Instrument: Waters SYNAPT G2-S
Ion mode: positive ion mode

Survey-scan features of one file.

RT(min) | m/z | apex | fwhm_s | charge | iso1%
0.69 | 94.0653 | 5.9e2 | 17 | - | -
0.69 | 237.1818 | 5.0e2 | 6 | - | -
0.69 | 123.0767 | 4.9e2 | 18 | - | -
0.69 | 113.0598 | 4.7e2 | 11 | - | -
0.69 | 122.0966 | 3.7e2 | 5 | - | -
0.71 | 195.1228 | 7.8e2 | 21 | - | -
0.71 | 138.9718 | 6.1e2 | 13 | - | -
0.71 | 373.1845 | 3.6e2 | 15 | - | -
0.71 | 146.0028 | 3.6e2 | 10 | - | -
0.72 | 169.1446 | 9.9e2 | 16 | - | -
0.72 | 180.1121 | 5.6e2 | 14 | - | -
0.72 | 236.1708 | 4.6e2 | 14 | - | -
0.72 | 208.1187 | 3.9e2 | 9 | - | -
0.74 | 113.0907 | 7.4e2 | 12 | - | -
0.74 | 231.1349 | 6.0e2 | 9 | - | -
0.74 | 80.9448 | 5.0e2 | 21 | - | -
0.74 | 371.2265 | 4.9e2 | 9 | - | -
0.74 | 355.0682 | 4.9e2 | 24 | - | -
0.74 | 459.2783 | 4.4e2 | 11 | - | -
0.74 | 205.1063 | 4.3e2 | 12 | - | -
0.76 | 178.1087 | 1.6e3 | 14 | - | -
0.76 | 157.1080 | 7.4e2 | 16 | - | -
0.76 | 154.0970 | 6.7e2 | 15 | - | -
0.76 | 208.1552 | 6.6e2 | 7 | - | -
0.76 | 96.0554 | 6.0e2 | 10 | - | -
0.76 | 193.1071 | 5.8e2 | 11 | - | -
0.76 | 137.0936 | 5.3e2 | 10 | - | -
0.76 | 130.0977 | 4.8e2 | 6 | - | -
0.76 | 557.3595 | 4.7e2 | 10 | - | -
0.76 | 169.0879 | 4.6e2 | 10 | - | -
0.76 | 261.1815 | 4.5e2 | 12 | - | -
0.76 | 125.9867 | 4.3e2 | 10 | - | -
0.76 | 162.0776 | 3.1e2 | 6 | - | -
0.78 | 181.1446 | 1.5e3 | 13 | - | -
0.78 | 168.1496 | 6.3e2 | 17 | - | -
0.78 | 156.1496 | 5.7e2 | 11 | - | -
0.78 | 197.1756 | 5.6e2 | 10 | - | -
0.78 | 196.1187 | 5.1e2 | 18 | - | -
0.78 | 279.8631 | 5.0e2 | 12 | - | -
0.78 | 229.1187 | 4.7e2 | 11 | - | -
0.78 | 141.9833 | 4.7e2 | 14 | - | -
0.78 | 141.0717 | 4.4e2 | 11 | - | -
0.78 | 98.9856 | 4.4e2 | 7 | - | -
0.78 | 151.1097 | 3.7e2 | 9 | - | -
0.78 | 198.1720 | 3.5e2 | 11 | - | -
0.78 | 215.1029 | 3.3e2 | 11 | - | -
0.79 | 605.5476 | 5.8e2 | 14 | - | -
0.88 | 668.6168 | 4.0e2 | 8 | - | -
0.90 | 199.9483 | 3.8e2 | 10 | - | -
0.90 | 553.4134 | 3.7e2 | 4 | - | -
